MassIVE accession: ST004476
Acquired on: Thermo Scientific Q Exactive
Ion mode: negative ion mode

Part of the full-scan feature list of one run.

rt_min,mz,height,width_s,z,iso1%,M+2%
15.19,156.998,1.4e5,2,-,-,-
15.19,181.009,9.7e4,77,-,-,-
15.20,119.077,2.8e5,3,-,-,-
15.20,236.953,1.6e5,118,-,-,-
15.21,105.955,6.2e4,16,-,-,-
15.22,232.979,4.8e4,63,-,-,-
15.24,156.998,1.5e5,3,-,-,-
15.26,72.993,1.4e5,8,-,-,-
15.29,156.998,1.3e5,3,-,-,-
15.30,140.964,7.0e4,8,-,-,-
15.32,145.051,4.5e5,3,-,-,-
15.32,134.865,3.2e5,4,-,-,-
15.32,131.035,3.1e5,4,-,-,-
15.32,130.051,2.6e5,4,-,-,-
15.32,159.066,2.4e5,5,-,-,-
15.32,98.967,2.1e5,4,-,-,-
15.32,134.866,1.9e5,4,-,-,-
15.32,187.097,1.8e5,4,-,-,-
15.32,173.082,1.7e5,4,-,-,-
15.32,171.066,1.7e5,5,-,-,-
15.32,144.067,1.6e5,4,-,-,-
15.32,136.892,1.5e5,4,-,-,-
15.32,143.035,1.4e5,2,-,-,-
15.32,264.109,1.4e5,4,-,-,-
15.32,185.082,1.4e5,5,-,-,-
15.32,129.019,1.3e5,17,-,-,-
15.32,204.088,1.2e5,4,-,-,-
15.32,157.050,1.2e5,4,-,-,-
15.32,159.103,1.0e5,28,-,-,-
15.32,102.020,9.7e4,5,-,-,-
15.32,145.087,9.4e4,26,-,-,-
15.32,158.082,9.1e4,25,-,-,-
15.32,170.082,8.3e4,3,-,-,-
15.32,112.999,7.1e4,13,-,-,-
15.32,167.071,6.9e4,4,-,-,-
15.32,132.946,6.6e4,4,-,-,-
15.32,211.097,6.5e4,8,-,-,-
15.32,127.076,5.2e4,9,-,-,-
15.32,135.895,5.1e4,5,-,-,-
15.32,175.061,5.0e4,20,-,-,-
15.32,158.090,4.6e4,10,-,-,-
15.32,165.056,4.5e4,11,-,-,-
15.33,156.998,1.4e5,2,-,-,-
15.33,96.939,8.2e4,11,-,-,-
15.33,133.051,6.8e4,21,-,-,-
15.33,113.061,5.6e4,8,-,-,-
15.34,260.892,5.5e4,107,-,-,-
15.35,165.019,8.7e4,22,-,-,-
15.35,97.000,8.5e4,10,-,-,-
15.35,169.098,8.2e4,3,-,-,-
15.35,175.072,6.9e4,4,-,-,-
15.35,346.260,5.2e4,4,-,-,-
15.35,167.082,4.9e4,5,-,-,-
15.36,118.993,3.5e5,5,-,-,-
15.36,119.077,3.0e5,5,-,-,-
15.38,116.935,2.4e5,37,-,-,-
15.39,147.946,4.2e5,52,-,-,-
15.39,149.945,1.9e5,49,-,-,-
15.40,126.905,1.8e5,5,-,-,-
15.40,122.025,1.5e5,99,-,-,-
15.40,278.000,1.3e5,83,-,-,-
15.40,298.931,1.2e5,135,-,-,-
15.40,141.070,7.1e4,10,-,-,-
15.40,140.963,6.9e4,53,-,-,-
15.41,119.076,3.9e5,8,-,-,-
15.41,127.897,2.4e5,30,-,-,-
15.41,118.994,1.1e5,4,-,-,-
15.41,202.029,6.6e4,25,-,-,-
15.41,238.981,5.5e4,19,-,-,-
15.42,103.957,1.4e5,51,-,-,-
15.42,247.990,5.3e4,21,-,-,-
15.43,105.955,8.9e4,19,-,-,-
15.44,169.098,2.2e5,2,-,-,-
15.44,155.082,1.0e5,6,-,-,-
15.44,127.051,8.0e4,21,-,-,-
15.44,223.020,7.4e4,75,-,-,-
15.45,197.093,6.3e4,38,-,-,-
15.48,218.006,5.4e4,22,-,-,-
15.49,119.077,3.8e5,5,-,-,-
15.49,122.025,1.0e5,6,-,-,-
15.50,147.030,3.1e5,15,1,5,-
15.50,314.946,6.6e4,22,-,-,-
15.50,294.993,5.1e4,4,-,-,-
15.50,151.088,4.9e4,2,-,-,-
15.50,254.959,4.9e4,22,-,-,-
15.51,96.960,4.5e5,15,-,-,-
15.51,174.992,1.5e5,25,-,-,-
15.51,505.988,9.3e4,8,-,-,-
15.51,434.864,7.7e4,18,-,-,-
15.51,143.916,7.2e4,7,-,-,-
15.51,122.994,5.1e4,4,-,-,-
15.52,111.009,4.1e5,7,1,6,-
15.52,184.986,6.4e4,8,-,-,-
15.52,173.009,4.4e4,8,-,-,-
15.53,105.019,1.1e5,22,-,-,-
15.53,121.041,5.1e4,6,-,-,-
15.54,314.905,3.7e5,27,-,-,-
15.54,134.895,2.1e5,5,-,-,-
15.54,96.976,1.2e5,14,-,-,-
15.54,99.926,9.8e4,28,-,-,-
15.54,136.892,6.4e4,5,-,-,-
15.55,158.939,1.5e5,8,-,-,-
15.55,117.929,1.3e5,6,-,-,-
15.55,532.840,7.3e4,8,-,-,-
15.55,114.934,6.8e4,5,-,-,-
15.55,198.893,5.2e4,4,-,-,-
15.55,186.965,4.9e4,8,-,-,-
15.56,390.900,3.3e5,7,-,-,-
15.56,412.882,2.8e5,11,-,-,-
15.56,197.895,2.4e5,4,-,-,-
15.56,510.859,1.4e5,8,-,-,-
15.56,512.822,1.2e5,7,-,-,-
15.56,179.056,7.0e4,13,-,-,-
15.56,158.925,5.3e4,13,-,-,-
15.56,632.782,4.5e4,8,-,-,-
15.56,294.872,4.5e4,3,-,-,-
15.57,118.993,4.4e5,13,-,-,-
15.57,608.836,6.6e4,6,-,-,-
15.58,138.980,9.0e4,8,-,-,-
15.59,432.856,1.1e5,12,-,-,-
15.59,488.877,1.0e5,7,-,-,-
15.59,610.800,7.2e4,5,-,-,-
15.59,242.080,7.2e4,7,-,-,-
15.59,132.946,6.7e4,15,-,-,-
15.60,334.880,2.3e5,14,-,-,-
15.60,414.846,5.4e4,11,-,-,-
15.61,119.077,4.6e5,5,-,-,-
15.61,92.011,2.3e5,2,-,-,-
15.61,118.051,2.3e5,10,-,-,-
15.61,264.109,1.2e5,2,-,-,-
15.61,185.093,1.2e5,5,-,-,-
15.61,220.082,1.2e5,4,-,-,-
15.61,111.056,1.1e5,2,-,-,-
15.61,235.181,9.5e4,4,-,-,-
15.61,243.098,8.8e4,4,-,-,-
15.61,148.044,8.0e4,5,-,-,-
15.61,138.067,7.5e4,2,-,-,-
15.61,165.078,7.3e4,2,-,-,-
15.61,204.087,7.3e4,3,-,-,-
15.61,94.991,6.0e4,14,-,-,-
15.61,534.804,5.8e4,11,-,-,-
15.61,151.088,4.9e4,4,-,-,-
15.61,74.988,4.8e4,17,-,-,-
15.61,227.140,4.7e4,2,-,-,-
15.62,352.890,1.6e5,27,-,-,-
15.64,96.960,2.9e5,6,-,-,-
15.69,236.903,1.1e5,57,-,-,-
15.69,278.949,7.7e4,55,-,-,-
15.72,454.838,8.3e4,54,-,-,-
15.72,121.041,4.6e4,11,-,-,-
15.73,94.991,8.1e4,3,-,-,-
15.73,378.887,4.5e4,35,-,-,-
15.77,120.067,2.3e5,5,-,-,-
15.77,234.098,2.3e5,2,-,-,-
15.77,123.056,2.1e5,2,-,-,-
15.77,169.098,2.1e5,2,-,-,-
15.77,97.000,1.9e5,8,-,-,-
15.77,97.041,1.7e5,5,-,-,-
15.77,220.082,1.7e5,2,-,-,-
15.77,104.035,1.5e5,5,-,-,-
15.77,122.025,1.5e5,19,-,-,-
15.77,151.088,1.4e5,3,-,-,-
15.77,111.057,1.4e5,2,-,-,-
15.77,235.181,1.4e5,2,-,-,-
15.77,171.077,1.4e5,8,-,-,-
15.77,124.052,1.4e5,5,-,-,-
15.77,141.067,1.3e5,2,-,-,-
15.77,155.083,1.2e5,2,-,-,-
15.77,165.067,1.1e5,2,-,-,-
15.77,110.025,1.1e5,7,-,-,-
15.77,163.080,1.1e5,5,-,-,-
15.77,165.078,1.1e5,6,-,-,-
15.77,153.067,1.0e5,2,-,-,-
15.77,144.045,1.0e5,5,-,-,-
15.77,138.067,1.0e5,2,-,-,-
15.77,150.056,9.9e4,2,-,-,-
15.77,243.098,8.8e4,5,-,-,-
15.77,132.057,8.6e4,4,-,-,-
15.77,167.082,8.5e4,5,-,-,-
15.77,181.062,7.4e4,8,-,-,-
15.77,137.072,6.9e4,8,-,-,-
15.77,152.083,6.8e4,4,-,-,-
15.77,149.065,5.4e4,7,-,-,-
15.77,120.988,4.9e4,7,-,-,-
15.79,96.939,1.7e5,2,-,-,-
15.80,272.924,1.1e5,60,-,-,-
15.80,356.862,7.4e4,122,-,-,-
15.80,394.846,5.5e4,29,-,-,-
15.80,315.254,4.8e4,8,-,-,-
15.81,131.091,2.6e5,24,-,-,-
15.81,164.072,2.2e5,35,-,-,-
15.81,145.067,1.2e5,2,-,-,-
15.81,224.165,6.5e4,5,-,-,-
15.81,188.073,4.4e4,9,-,-,-
15.82,118.993,3.9e5,5,-,-,-
15.82,96.939,1.9e5,7,-,-,-
15.82,269.212,1.4e5,5,-,-,-
15.86,118.993,3.8e5,5,-,-,-
15.88,96.960,4.4e5,7,-,-,-
15.91,97.000,1.6e5,5,-,-,-
15.91,120.988,5.9e4,5,-,-,-
15.92,141.071,4.4e4,20,-,-,-
15.93,144.045,8.9e4,2,-,-,-
15.93,155.063,5.6e4,6,-,-,-
15.96,165.078,7.9e4,3,-,-,-
16.03,119.076,3.8e5,4,-,-,-
16.03,169.098,3.4e5,2,-,-,-
16.03,123.056,1.8e5,2,-,-,-
16.03,151.088,1.6e5,3,-,-,-
16.03,108.046,1.6e5,2,-,-,-
16.03,111.056,1.4e5,2,-,-,-
16.03,122.025,1.4e5,55,-,-,-
16.03,235.181,1.3e5,2,-,-,-
16.03,155.082,1.3e5,4,-,-,-
16.03,165.078,1.3e5,2,-,-,-
16.03,185.093,1.3e5,8,-,-,-
16.03,165.067,1.1e5,2,-,-,-
16.03,141.067,9.5e4,4,-,-,-
16.03,132.057,9.0e4,2,-,-,-
16.03,138.067,8.7e4,2,-,-,-
16.03,167.082,8.3e4,3,-,-,-
16.03,137.072,7.7e4,4,-,-,-
16.03,107.036,7.6e4,3,-,-,-
16.03,121.076,6.6e4,2,-,-,-
16.06,280.909,4.7e4,79,-,-,-
16.07,314.880,2.1e5,107,-,-,-
16.08,154.940,4.9e4,4,-,-,-
16.09,135.045,1.9e5,44,-,-,-
16.15,102.056,2.6e5,150,-,-,-
16.15,88.040,2.2e5,75,-,-,-
16.15,169.098,1.7e5,3,-,-,-
16.15,208.082,1.6e5,3,-,-,-
16.15,96.939,1.5e5,19,-,-,-
16.15,92.011,1.4e5,4,-,-,-
16.15,104.035,1.1e5,4,-,-,-
16.15,171.077,8.7e4,8,-,-,-
16.15,220.082,8.5e4,7,-,-,-
16.15,206.067,7.1e4,11,-,-,-
16.15,160.061,6.2e4,4,-,-,-
16.15,243.098,5.8e4,2,-,-,-
16.15,76.012,5.0e4,4,-,-,-
16.16,123.036,8.0e4,4,-,-,-
16.18,97.000,1.5e5,4,-,-,-
16.18,155.064,5.9e4,19,-,-,-
16.18,141.071,4.7e4,30,-,-,-
16.20,350.901,4.4e4,43,-,-,-
16.23,118.992,7.3e4,3,-,-,-
16.23,119.050,4.6e4,15,-,-,-
16.24,97.000,1.4e5,11,-,-,-
16.30,119.077,4.4e5,5,-,-,-
16.30,237.942,5.3e4,123,-,-,-
16.32,156.998,2.7e5,47,-,-,-
16.32,157.006,1.1e5,98,-,-,-
16.32,198.983,1.0e5,122,-,-,-
16.32,352.849,5.2e4,82,-,-,-
16.33,274.872,2.4e5,110,-,-,-
16.33,95.010,4.5e4,27,-,-,-
16.34,358.887,5.6e4,117,-,-,-
16.37,118.993,4.0e5,5,-,-,-
16.41,97.000,1.3e5,12,-,-,-
16.44,118.993,4.3e5,4,-,-,-
16.46,119.077,4.1e5,5,-,-,-
16.46,188.073,6.3e4,9,-,-,-
16.48,293.176,3.4e5,2,1,15,-
16.48,269.212,2.0e5,4,-,-,-
16.48,224.165,1.1e5,3,-,-,-
16.48,271.228,8.8e4,2,-,-,-
16.48,253.144,8.0e4,3,-,-,-
16.48,264.109,7.5e4,4,-,-,-
16.48,173.118,6.9e4,9,-,-,-
16.48,297.243,6.0e4,4,-,-,-
16.48,172.098,5.4e4,10,-,-,-
16.48,299.201,4.4e4,8,-,-,-
16.49,94.030,3.9e5,2,-,-,-
16.49,109.041,3.6e5,5,-,-,-
16.49,151.088,3.6e5,3,-,-,-
16.49,123.056,3.2e5,2,-,-,-
16.49,135.045,3.1e5,2,-,-,-
16.49,108.046,2.7e5,2,-,-,-
16.49,169.098,2.6e5,2,-,-,-
16.49,111.057,2.5e5,2,-,-,-
16.49,234.098,2.2e5,2,-,-,-
16.49,165.078,1.7e5,3,-,-,-
16.49,97.041,1.6e5,2,-,-,-
16.49,92.011,1.6e5,8,-,-,-
16.49,185.093,1.5e5,2,-,-,-
16.49,235.181,1.5e5,2,-,-,-
16.49,165.067,1.4e5,2,-,-,-
16.49,155.082,1.4e5,2,-,-,-
16.49,144.045,1.3e5,2,-,-,-
16.49,132.057,1.2e5,4,-,-,-
16.49,138.067,1.2e5,2,-,-,-
16.49,141.067,1.2e5,4,-,-,-
16.49,220.082,1.1e5,5,-,-,-
16.49,167.082,1.1e5,2,-,-,-
16.49,243.098,9.6e4,2,-,-,-
16.49,153.067,9.4e4,4,-,-,-
16.49,149.072,6.6e4,4,-,-,-
16.49,204.088,6.4e4,5,-,-,-
16.49,135.056,6.2e4,4,-,-,-
16.49,346.260,6.1e4,8,-,-,-
16.49,94.990,6.0e4,4,-,-,-
16.49,152.083,5.9e4,5,-,-,-
16.49,190.072,4.9e4,6,-,-,-
16.49,105.046,4.6e4,7,-,-,-
16.50,332.891,7.0e4,54,-,-,-
16.50,155.064,6.2e4,15,-,-,-
16.50,141.071,4.7e4,25,-,-,-
16.55,121.041,4.4e4,12,-,-,-
16.57,156.998,2.6e5,15,-,-,-
16.57,96.939,1.4e5,8,-,-,-
16.57,140.963,4.8e4,69,-,-,-
16.59,119.050,7.1e4,3,-,-,-
16.60,119.076,3.8e5,3,-,-,-
16.62,154.940,5.5e4,5,-,-,-
16.64,234.914,2.1e5,113,-,-,-
16.64,348.912,1.4e5,43,-,-,-
16.64,372.971,7.2e4,98,-,-,-
16.65,253.924,4.8e4,108,-,-,-
16.69,123.056,4.1e5,2,-,-,-
16.69,94.030,4.1e5,2,-,-,-
16.69,169.098,4.0e5,4,-,-,-
16.69,111.056,3.7e5,2,-,-,-
16.69,234.098,3.7e5,2,-,-,-
16.69,165.078,3.6e5,4,-,-,-
16.69,97.041,2.6e5,2,-,-,-
16.69,104.035,2.4e5,2,-,-,-
16.69,165.067,2.3e5,2,-,-,-
16.69,235.181,2.2e5,2,-,-,-
16.69,138.067,2.2e5,3,-,-,-
16.69,108.046,2.2e5,2,-,-,-
16.69,220.082,2.1e5,2,-,-,-
16.69,137.072,2.1e5,4,-,-,-
16.69,155.082,2.0e5,2,-,-,-
16.69,185.093,2.0e5,2,-,-,-
16.69,191.056,1.9e5,4,-,-,-
16.69,167.082,1.9e5,2,-,-,-
16.69,132.057,1.9e5,4,-,-,-
16.69,141.067,1.9e5,2,-,-,-
16.69,160.061,1.7e5,2,-,-,-
16.69,144.045,1.7e5,2,-,-,-
16.69,124.052,1.7e5,4,-,-,-
16.69,161.045,1.7e5,6,-,-,-
16.69,119.076,1.6e5,3,-,-,-
16.69,346.260,1.6e5,2,-,-,-
16.69,150.056,1.5e5,2,-,-,-
16.69,221.066,1.5e5,4,-,-,-
16.69,171.077,1.5e5,3,-,-,-
16.69,181.062,1.4e5,2,-,-,-
16.69,152.083,1.4e5,3,-,-,-
16.69,243.098,1.3e5,2,-,-,-
16.69,153.067,1.3e5,2,-,-,-
16.69,96.939,1.2e5,8,-,-,-
16.69,139.051,1.2e5,4,-,-,-
16.69,211.145,1.1e5,2,-,-,-
16.69,149.072,9.8e4,4,-,-,-
16.69,204.087,9.7e4,3,-,-,-
16.69,142.051,9.3e4,50,-,-,-
16.69,127.051,9.2e4,23,-,-,-
16.69,189.088,8.9e4,3,-,-,-
16.69,232.082,8.5e4,6,-,-,-
16.69,135.056,8.2e4,2,-,-,-
16.69,197.093,7.4e4,24,-,-,-
16.69,208.109,7.4e4,21,-,-,-
16.69,192.088,7.4e4,2,-,-,-
16.69,117.046,7.0e4,4,-,-,-
16.69,138.056,6.7e4,2,-,-,-
16.69,352.213,6.7e4,4,-,-,-
16.69,178.072,6.7e4,5,-,-,-
16.69,157.062,6.2e4,2,-,-,-
16.69,82.041,6.2e4,5,-,-,-
16.69,190.072,6.2e4,5,-,-,-
16.69,175.072,5.6e4,7,-,-,-
16.69,202.072,5.6e4,7,-,-,-
16.69,115.051,4.4e4,9,-,-,-
16.73,97.000,1.3e5,20,-,-,-
16.75,293.176,2.6e5,5,-,-,-
16.75,346.260,9.3e4,4,-,-,-
16.75,271.228,7.8e4,2,-,-,-
16.75,145.067,1.3e5,8,-,-,-
16.75,264.109,5.1e4,13,-,-,-
16.77,174.937,4.6e4,110,-,-,-
16.79,175.946,8.2e4,124,-,-,-
16.79,154.940,5.2e4,10,-,-,-
16.81,176.944,5.5e4,117,-,-,-
16.82,330.902,1.4e5,77,1,16,-
16.82,294.993,1.4e5,111,-,-,-
16.82,270.935,8.2e4,98,-,-,-
16.82,294.906,6.0e4,96,-,-,-
16.85,181.091,4.3e5,2,-,-,-
16.85,169.098,2.2e5,2,-,-,-
16.85,180.165,5.1e4,6,-,-,-
16.86,97.000,1.0e5,13,-,-,-
16.88,155.064,5.9e4,14,-,-,-
16.89,135.045,4.4e5,2,-,-,-
16.89,169.098,4.4e5,2,-,-,-
16.89,123.056,4.3e5,2,-,-,-
16.89,108.046,3.6e5,2,-,-,-
16.89,165.078,3.4e5,3,-,-,-
16.89,111.057,3.4e5,2,-,-,-
